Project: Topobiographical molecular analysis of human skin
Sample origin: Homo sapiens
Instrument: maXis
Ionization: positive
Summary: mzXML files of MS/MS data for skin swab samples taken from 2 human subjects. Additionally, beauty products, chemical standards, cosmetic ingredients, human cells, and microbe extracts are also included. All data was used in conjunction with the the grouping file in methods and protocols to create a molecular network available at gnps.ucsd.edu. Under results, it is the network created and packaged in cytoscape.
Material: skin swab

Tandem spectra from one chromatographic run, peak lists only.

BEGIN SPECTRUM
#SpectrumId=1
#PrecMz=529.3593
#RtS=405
# MZ	Abundance
121.104	20
133.084	22
177.114	22
265.151	22
287.195	37
301.172	30
310.177	20
327.203	53
369.245	21
397.275	22
471.303	24
509.404	100
510.405	51
511.339	37
511.410	24
526.434	92
527.333	62
527.439	61
END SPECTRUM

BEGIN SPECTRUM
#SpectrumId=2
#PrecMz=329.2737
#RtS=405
# MZ	Abundance
95.084	10
107.086	9
118.087	13
121.102	35
123.117	11
135.116	21
137.133	15
139.107	11
149.131	12
163.147	19
177.164	8
211.207	11
219.209	100
220.213	17
237.220	100
238.223	16
311.256	71
312.264	18
END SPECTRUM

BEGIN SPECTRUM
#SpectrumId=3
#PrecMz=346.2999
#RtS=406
# MZ	Abundance
107.085	13
109.101	11
111.115	11
121.101	14
123.115	13
135.116	27
137.133	10
149.132	14
163.149	10
219.210	66
220.214	15
230.135	15
237.221	100
238.226	30
255.231	20
311.257	51
312.267	10
329.266	15
END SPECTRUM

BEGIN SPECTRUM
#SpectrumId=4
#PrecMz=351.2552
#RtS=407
# MZ	Abundance
111.114	3
112.034	3
121.101	3
123.083	4
151.096	12
152.100	3
169.003	3
181.197	3
199.153	3
219.130	4
289.268	4
293.279	3
299.722	3
307.126	3
309.255	3
314.338	3
349.276	5
351.251	100
END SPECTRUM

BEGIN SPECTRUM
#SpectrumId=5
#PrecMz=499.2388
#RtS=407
# MZ	Abundance
96.053	4
105.032	27
123.046	5
142.938	4
177.091	100
177.118	4
178.092	18
179.096	5
221.133	4
241.220	7
279.172	6
334.744	5
336.150	4
348.936	5
377.196	18
378.201	14
400.252	4
497.360	34
END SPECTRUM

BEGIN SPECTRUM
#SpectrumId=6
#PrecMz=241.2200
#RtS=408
# MZ	Abundance
95.084	19
97.101	19
109.102	50
111.080	15
111.117	14
113.096	17
121.102	24
125.096	36
135.116	66
137.133	13
139.111	30
149.133	46
153.127	35
167.144	25
181.155	20
205.195	92
206.198	22
223.204	100
END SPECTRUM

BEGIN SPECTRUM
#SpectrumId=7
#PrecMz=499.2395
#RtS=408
# MZ	Abundance
105.034	29
106.036	14
109.064	10
135.046	10
142.939	9
151.072	8
176.948	10
177.092	100
178.094	10
195.109	9
247.199	9
297.171	15
331.301	8
377.197	23
378.204	8
417.343	8
463.358	9
497.359	67
END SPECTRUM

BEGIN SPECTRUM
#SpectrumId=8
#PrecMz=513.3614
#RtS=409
# MZ	Abundance
105.033	14
123.042	6
143.108	9
177.091	100
178.092	11
215.125	8
222.116	5
223.207	5
241.215	10
323.159	7
371.261	6
377.195	15
397.270	12
398.274	9
439.283	6
453.323	6
457.326	5
511.343	5
END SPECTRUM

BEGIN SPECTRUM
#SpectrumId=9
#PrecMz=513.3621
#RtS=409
# MZ	Abundance
105.034	4
131.086	2
157.126	3
177.091	23
178.096	5
275.194	3
298.165	3
377.194	3
378.191	3
397.264	4
398.274	4
439.278	4
453.339	4
455.315	3
456.318	4
497.340	3
511.341	13
513.355	100
END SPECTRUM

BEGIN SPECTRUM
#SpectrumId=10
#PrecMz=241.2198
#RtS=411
# MZ	Abundance
97.064	19
107.085	13
109.101	19
111.080	27
111.117	16
121.101	48
123.116	18
125.096	25
135.117	50
139.112	38
149.131	53
150.137	13
153.128	50
167.143	24
205.195	100
206.198	23
223.205	71
224.210	16
END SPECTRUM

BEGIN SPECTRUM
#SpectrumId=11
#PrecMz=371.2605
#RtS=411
# MZ	Abundance
106.078	6
133.983	6
134.047	7
152.991	6
165.092	6
177.089	6
185.009	6
259.262	7
263.240	6
293.221	7
325.310	6
337.279	8
346.234	6
354.369	9
355.369	6
368.414	6
369.382	32
371.257	100
END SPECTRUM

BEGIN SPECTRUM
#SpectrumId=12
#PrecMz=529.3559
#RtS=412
# MZ	Abundance
98.061	40
133.083	31
247.127	33
277.227	23
286.185	28
305.214	24
310.228	22
327.202	37
371.258	46
397.270	100
398.277	56
439.273	29
471.306	32
509.405	72
510.397	48
511.340	30
526.424	33
527.333	40
END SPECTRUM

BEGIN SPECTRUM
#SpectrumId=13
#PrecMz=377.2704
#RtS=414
# MZ	Abundance
120.079	4
133.082	4
139.112	4
147.120	4
151.096	5
155.069	4
177.163	8
195.126	7
217.039	4
241.181	4
242.155	4
253.142	4
281.243	13
287.243	6
298.154	4
355.233	4
375.268	5
377.266	100
END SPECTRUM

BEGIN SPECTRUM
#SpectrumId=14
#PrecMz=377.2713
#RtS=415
# MZ	Abundance
95.086	7
99.044	6
112.987	7
133.085	8
152.979	9
159.045	7
166.086	7
167.085	6
167.108	8
168.027	6
195.126	13
196.126	7
213.040	13
223.148	7
255.212	8
281.247	8
313.226	6
377.266	100
END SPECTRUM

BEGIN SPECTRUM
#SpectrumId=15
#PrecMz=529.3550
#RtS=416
# MZ	Abundance
133.102	5
175.079	5
175.152	6
188.121	6
277.148	5
313.216	7
329.202	6
355.223	7
369.236	6
387.248	9
397.271	24
398.272	9
399.276	7
413.266	24
453.300	9
511.348	8
527.334	18
529.348	100
END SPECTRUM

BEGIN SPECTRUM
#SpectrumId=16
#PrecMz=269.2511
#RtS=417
# MZ	Abundance
109.104	11
111.116	9
135.117	8
139.110	6
151.145	6
153.125	7
163.146	11
173.152	6
191.177	7
211.205	13
229.215	100
230.220	13
233.226	11
234.229	8
247.227	22
248.235	5
251.236	17
254.251	7
END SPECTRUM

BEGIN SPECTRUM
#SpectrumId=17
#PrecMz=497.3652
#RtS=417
# MZ	Abundance
117.068	4
141.113	4
169.093	7
232.101	4
266.196	4
267.160	7
279.802	4
285.173	8
286.227	5
303.183	14
331.214	4
335.199	5
387.297	4
439.323	4
460.358	5
494.324	6
495.340	7
497.360	100
END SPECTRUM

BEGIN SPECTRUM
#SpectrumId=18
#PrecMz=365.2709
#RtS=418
# MZ	Abundance
112.011	13
155.012	16
174.987	19
189.003	17
193.031	13
285.135	61
301.150	17
303.066	13
303.144	13
320.277	13
321.161	50
339.167	42
342.168	13
344.178	22
347.255	18
362.271	17
363.268	21
365.267	100
END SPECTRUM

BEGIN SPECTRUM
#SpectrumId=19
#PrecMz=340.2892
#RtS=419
# MZ	Abundance
97.066	9
109.101	15
113.097	8
118.086	11
121.102	8
123.115	7
132.102	100
133.106	13
135.117	21
163.074	26
163.142	12
247.242	33
251.239	10
265.253	40
266.255	8
296.296	14
307.262	19
325.272	14
END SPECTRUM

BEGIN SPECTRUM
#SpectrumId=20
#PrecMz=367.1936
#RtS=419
# MZ	Abundance
133.101	4
173.008	6
174.990	6
243.098	7
285.134	19
301.147	6
303.146	16
305.143	9
321.154	26
324.148	5
339.166	25
341.162	9
344.177	12
346.171	6
364.281	10
365.134	45
365.187	4
365.265	100
END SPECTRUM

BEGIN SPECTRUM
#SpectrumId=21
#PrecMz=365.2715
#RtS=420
# MZ	Abundance
103.037	36
105.033	36
125.058	30
133.103	36
137.033	32
140.993	38
142.994	33
151.140	32
170.988	39
205.052	35
238.058	32
285.142	41
303.146	100
305.140	32
318.157	42
321.162	46
331.250	35
363.232	49
END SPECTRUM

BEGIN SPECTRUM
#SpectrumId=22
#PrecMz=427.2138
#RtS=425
# MZ	Abundance
142.932	9
142.999	7
172.038	7
178.019	9
189.126	8
224.067	8
232.216	8
245.165	8
296.146	8
305.206	7
325.271	12
340.204	8
365.225	9
425.375	12
427.211	100
END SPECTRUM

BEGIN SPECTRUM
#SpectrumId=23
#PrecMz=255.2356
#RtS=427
# MZ	Abundance
111.080	25
111.119	17
121.100	25
123.118	14
125.095	25
129.091	14
135.116	42
139.113	24
149.132	33
153.127	38
157.124	13
163.149	40
167.143	24
177.164	16
181.157	17
219.211	100
237.221	47
238.224	15
END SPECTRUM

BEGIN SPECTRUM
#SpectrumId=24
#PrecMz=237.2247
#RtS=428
# MZ	Abundance
95.085	11
97.102	8
107.085	9
109.101	16
111.081	11
121.103	28
123.116	12
135.116	30
136.122	8
137.132	12
149.132	15
151.148	8
163.149	8
177.164	9
219.210	74
220.213	18
235.210	8
237.221	100
END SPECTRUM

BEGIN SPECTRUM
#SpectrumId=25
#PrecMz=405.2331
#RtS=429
# MZ	Abundance
107.071	5
107.088	5
113.976	5
177.131	5
213.167	5
240.142	4
267.174	5
297.314	5
319.186	5
325.272	100
325.321	5
326.274	19
327.278	12
362.233	5
363.289	5
385.277	7
403.282	15
405.239	9
END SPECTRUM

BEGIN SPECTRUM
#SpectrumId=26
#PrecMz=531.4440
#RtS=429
# MZ	Abundance
136.041	4
190.131	4
219.209	5
225.135	5
260.137	4
277.213	100
278.216	13
293.183	4
294.187	5
311.183	4
313.211	8
327.227	5
341.188	5
371.250	7
398.274	7
411.291	6
445.292	6
529.348	29
END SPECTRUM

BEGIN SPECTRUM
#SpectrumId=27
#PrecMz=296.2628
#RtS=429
# MZ	Abundance
121.103	11
123.117	17
125.096	28
129.093	15
135.116	30
139.110	25
143.106	16
149.134	26
153.127	15
167.143	23
177.160	19
181.159	13
219.210	79
220.215	35
237.221	100
238.223	27
255.231	47
257.252	15
END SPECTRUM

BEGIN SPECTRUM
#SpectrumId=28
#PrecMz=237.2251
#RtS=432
# MZ	Abundance
95.086	6
97.101	6
107.085	14
109.101	16
111.081	15
111.114	6
121.101	32
123.115	12
135.117	25
137.132	14
149.132	17
153.129	5
163.148	14
167.140	6
177.164	9
179.177	5
219.210	100
220.215	18
END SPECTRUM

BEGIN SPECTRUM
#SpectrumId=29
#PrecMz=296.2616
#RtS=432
# MZ	Abundance
95.086	13
121.101	17
123.116	18
125.097	13
135.117	14
139.111	22
143.106	11
149.133	17
153.126	15
163.147	17
195.175	14
199.168	11
219.210	67
220.213	17
237.221	100
238.225	13
255.230	40
256.234	13
END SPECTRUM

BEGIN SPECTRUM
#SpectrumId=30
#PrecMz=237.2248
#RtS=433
# MZ	Abundance
95.087	11
97.101	7
107.089	11
109.103	11
111.082	15
121.100	25
123.116	17
127.114	13
135.116	28
136.116	8
137.131	21
139.147	14
149.131	29
163.149	8
167.145	7
219.209	81
220.213	18
237.222	100
END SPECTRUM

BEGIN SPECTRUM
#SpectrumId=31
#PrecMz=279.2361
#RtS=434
# MZ	Abundance
93.069	19
107.085	39
121.102	26
123.115	19
131.085	26
135.081	47
145.100	16
149.095	49
153.090	35
163.112	22
167.107	35
173.132	17
181.122	18
219.210	100
220.211	18
243.210	27
261.221	46
262.230	16
END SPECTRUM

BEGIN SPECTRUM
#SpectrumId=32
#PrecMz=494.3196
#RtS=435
# MZ	Abundance
133.102	8
161.148	8
177.167	7
187.150	8
219.213	12
227.179	7
229.191	9
237.221	8
239.177	8
283.174	7
369.297	100
370.298	29
413.317	10
414.327	7
449.254	81
450.260	13
451.252	9
492.337	8
END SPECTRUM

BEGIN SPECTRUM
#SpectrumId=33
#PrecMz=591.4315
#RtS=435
# MZ	Abundance
112.089	10
141.114	13
308.139	14
369.297	62
410.319	22
411.364	91
412.368	38
429.371	15
430.371	14
449.249	100
450.257	22
519.306	29
521.304	14
550.363	16
560.329	14
588.380	16
589.368	22
591.423	13
END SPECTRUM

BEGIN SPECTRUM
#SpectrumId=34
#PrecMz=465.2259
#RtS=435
# MZ	Abundance
99.046	12
143.106	7
183.097	11
204.079	7
254.189	7
255.236	11
256.229	9
268.182	7
293.163	8
318.121	7
340.219	7
369.297	100
370.302	20
385.274	31
449.255	61
450.260	12
463.302	11
465.220	23
END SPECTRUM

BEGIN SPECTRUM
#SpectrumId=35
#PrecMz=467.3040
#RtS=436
# MZ	Abundance
142.938	11
152.071	5
177.091	6
177.168	7
219.201	8
237.221	6
255.889	6
288.198	6
369.299	100
370.298	24
385.274	14
429.329	5
449.250	49
450.258	16
451.253	8
451.360	5
465.222	14
465.337	5
END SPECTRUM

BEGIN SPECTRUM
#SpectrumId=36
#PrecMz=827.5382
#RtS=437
# MZ	Abundance
109.033	3
142.939	10
143.942	3
380.288	3
391.279	4
469.218	3
471.236	100
472.238	33
473.234	16
474.246	5
825.679	6
825.977	5
END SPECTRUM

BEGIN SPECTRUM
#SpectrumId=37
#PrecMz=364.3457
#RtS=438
# MZ	Abundance
89.071	38
114.097	33
119.084	27
133.089	59
151.099	86
164.078	30
169.065	29
176.055	29
177.068	29
191.174	32
193.053	34
206.092	29
232.075	67
233.080	32
250.086	100
251.086	44
307.251	32
323.255	75
END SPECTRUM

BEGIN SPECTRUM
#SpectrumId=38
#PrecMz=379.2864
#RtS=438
# MZ	Abundance
105.034	4
203.072	7
204.079	11
232.075	23
233.080	4
250.086	100
251.089	19
299.150	4
317.160	4
335.170	4
379.283	45
END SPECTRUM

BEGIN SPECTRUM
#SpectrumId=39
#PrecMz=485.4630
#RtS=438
# MZ	Abundance
95.085	8
109.098	7
111.118	10
123.039	11
195.128	6
207.211	7
225.220	76
226.222	15
227.228	6
243.231	100
244.239	7
247.243	5
251.090	13
261.240	14
361.172	6
391.341	31
392.344	12
405.336	6
END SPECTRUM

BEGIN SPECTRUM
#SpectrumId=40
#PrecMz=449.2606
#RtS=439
# MZ	Abundance
99.042	4
109.066	4
109.103	4
123.118	4
125.095	6
134.100	4
135.046	4
143.107	4
221.124	4
369.297	100
370.302	30
371.306	6
384.192	5
411.297	4
413.297	6
429.349	4
447.317	7
449.258	11
END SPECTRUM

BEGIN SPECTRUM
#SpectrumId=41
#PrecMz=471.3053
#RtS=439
# MZ	Abundance
107.069	5
133.086	8
134.087	4
136.924	3
142.938	6
159.126	3
177.115	7
195.124	33
196.125	4
203.179	3
223.089	6
285.275	8
373.186	3
391.341	100
392.274	3
392.346	15
393.349	6
417.302	4
END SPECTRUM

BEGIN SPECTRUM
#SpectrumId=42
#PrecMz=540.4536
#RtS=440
# MZ	Abundance
133.088	11
135.115	4
177.114	7
283.176	4
283.270	5
285.279	9
327.201	9
329.306	15
330.304	5
413.324	100
414.329	39
415.329	8
493.280	23
494.278	9
523.419	60
524.421	19
525.424	9
540.448	29
END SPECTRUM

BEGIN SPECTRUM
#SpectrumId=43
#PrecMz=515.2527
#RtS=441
# MZ	Abundance
142.939	21
177.110	9
371.265	6
376.265	8
377.276	8
391.343	11
397.270	25
398.275	10
411.300	12
435.313	6
436.398	27
437.401	10
439.281	7
440.276	7
453.291	7
455.312	23
456.319	6
513.354	100
END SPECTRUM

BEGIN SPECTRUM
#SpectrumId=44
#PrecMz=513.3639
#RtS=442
# MZ	Abundance
98.981	22
142.939	97
175.114	20
259.132	28
367.291	28
371.259	37
391.285	23
391.334	25
397.271	100
398.274	56
399.267	20
411.313	52
430.295	20
436.404	37
439.286	29
455.309	52
510.239	24
511.336	56
END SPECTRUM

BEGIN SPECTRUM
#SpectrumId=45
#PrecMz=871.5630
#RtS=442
# MZ	Abundance
142.939	4
395.311	4
435.306	5
513.351	5
515.263	100
516.267	24
517.265	11
END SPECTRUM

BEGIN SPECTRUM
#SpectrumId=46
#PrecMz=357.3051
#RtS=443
# MZ	Abundance
95.085	13
107.086	17
109.101	17
118.085	27
121.100	13
135.119	12
149.130	14
163.075	35
191.178	12
247.242	60
248.246	38
265.252	100
266.255	37
283.259	16
339.288	71
340.293	18
355.263	12
357.301	13
END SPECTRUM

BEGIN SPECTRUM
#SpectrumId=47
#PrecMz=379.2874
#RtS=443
# MZ	Abundance
107.086	57
110.102	63
113.974	57
125.098	74
133.000	57
134.998	69
135.120	91
161.123	74
223.087	63
225.122	60
227.065	60
232.074	60
238.055	66
250.082	83
319.199	63
321.257	63
334.152	66
376.772	100
END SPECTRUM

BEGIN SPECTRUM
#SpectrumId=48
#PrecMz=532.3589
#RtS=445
# MZ	Abundance
119.087	8
176.080	4
239.152	9
285.285	4
313.215	5
314.220	5
347.315	4
396.297	4
398.275	7
435.368	100
436.370	30
437.372	7
452.395	36
453.394	15
454.406	4
529.349	22
530.353	8
532.355	4
END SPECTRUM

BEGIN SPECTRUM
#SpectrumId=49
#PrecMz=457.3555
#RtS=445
# MZ	Abundance
105.072	4
119.088	4
125.094	4
135.119	5
163.148	4
173.132	4
189.096	5
202.103	6
241.203	4
294.766	4
297.206	4
325.218	4
327.170	4
439.368	5
441.338	4
455.186	4
455.308	10
457.350	100
END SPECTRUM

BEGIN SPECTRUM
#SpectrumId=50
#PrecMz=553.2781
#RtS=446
# MZ	Abundance
100.993	27
112.085	28
157.093	29
185.053	29
203.183	33
209.123	48
252.169	27
253.181	44
266.145	27
289.205	82
315.219	32
327.203	44
341.242	44
473.325	100
474.325	37
475.329	39
511.396	29
529.812	28
END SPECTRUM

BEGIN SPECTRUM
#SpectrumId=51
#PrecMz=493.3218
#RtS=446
# MZ	Abundance
91.054	22
109.101	42
123.117	25
135.121	24
145.118	29
183.119	23
203.179	40
215.027	23
231.210	25
257.224	56
285.239	24
347.248	29
355.263	24
381.275	33
413.324	100
423.364	35
459.348	23
491.338	30
END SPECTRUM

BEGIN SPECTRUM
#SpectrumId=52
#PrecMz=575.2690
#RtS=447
# MZ	Abundance
207.130	3
307.196	4
309.285	4
310.283	5
322.143	3
325.199	5
332.185	3
337.204	4
479.391	9
479.422	4
493.286	4
496.419	13
497.418	3
498.433	3
557.442	3
572.243	3
573.234	6
575.262	100
END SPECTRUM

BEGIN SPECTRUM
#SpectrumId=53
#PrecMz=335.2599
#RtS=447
# MZ	Abundance
140.992	100
189.001	49
191.067	53
257.249	46
262.140	42
271.133	44
287.229	33
301.076	46
319.195	37
333.153	56
333.243	42
END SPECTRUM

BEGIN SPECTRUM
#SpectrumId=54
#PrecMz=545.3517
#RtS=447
# MZ	Abundance
118.090	11
120.093	8
123.042	49
123.117	10
124.042	16
149.055	8
165.087	9
171.038	9
209.086	9
211.088	10
243.173	19
263.240	14
282.121	8
286.186	10
311.149	31
312.139	12
543.316	23
545.345	100
END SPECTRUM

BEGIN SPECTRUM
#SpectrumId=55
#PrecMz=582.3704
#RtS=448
# MZ	Abundance
137.103	6
143.080	5
188.100	5
203.194	5
233.226	5
255.231	6
263.246	5
325.985	5
391.212	5
439.339	6
457.351	100
458.352	22
498.085	5
501.376	63
502.378	41
503.387	15
575.442	5
577.379	5
END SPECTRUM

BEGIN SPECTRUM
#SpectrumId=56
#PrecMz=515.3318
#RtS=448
# MZ	Abundance
133.085	8
149.092	8
177.113	7
195.116	6
239.148	15
240.148	8
243.177	8
285.281	12
303.309	6
313.227	6
330.335	7
361.237	8
371.258	11
397.267	11
435.369	100
436.371	30
455.308	6
513.354	43
END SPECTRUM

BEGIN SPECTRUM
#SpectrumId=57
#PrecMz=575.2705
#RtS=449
# MZ	Abundance
99.084	5
118.097	6
125.098	5
207.133	5
215.155	5
283.180	8
307.198	6
309.276	5
314.271	5
315.206	5
337.207	9
479.397	71
480.398	18
481.406	10
496.421	100
497.419	35
498.432	6
575.263	50
END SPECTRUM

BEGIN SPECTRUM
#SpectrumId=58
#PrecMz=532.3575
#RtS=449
# MZ	Abundance
119.086	14
133.081	9
135.118	8
152.115	9
227.155	8
371.261	7
397.275	26
398.273	11
435.366	100
436.375	31
437.373	14
452.397	47
453.396	14
456.313	9
457.352	8
529.291	10
529.343	44
530.356	22
END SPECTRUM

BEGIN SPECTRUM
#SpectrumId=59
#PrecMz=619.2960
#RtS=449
# MZ	Abundance
105.030	5
131.088	5
167.044	5
167.991	5
185.017	5
209.015	7
337.173	5
353.173	5
357.218	6
360.287	5
385.226	7
479.383	5
480.404	6
523.420	5
540.446	16
541.448	7
616.284	5
619.288	100
END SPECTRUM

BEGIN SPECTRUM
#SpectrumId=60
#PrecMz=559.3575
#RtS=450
# MZ	Abundance
123.042	12
133.085	9
142.941	10
155.114	8
177.114	11
221.137	10
265.104	8
283.175	38
285.275	21
286.288	8
309.276	8
329.305	9
391.337	8
479.395	100
480.397	30
543.470	8
556.375	16
557.388	27
END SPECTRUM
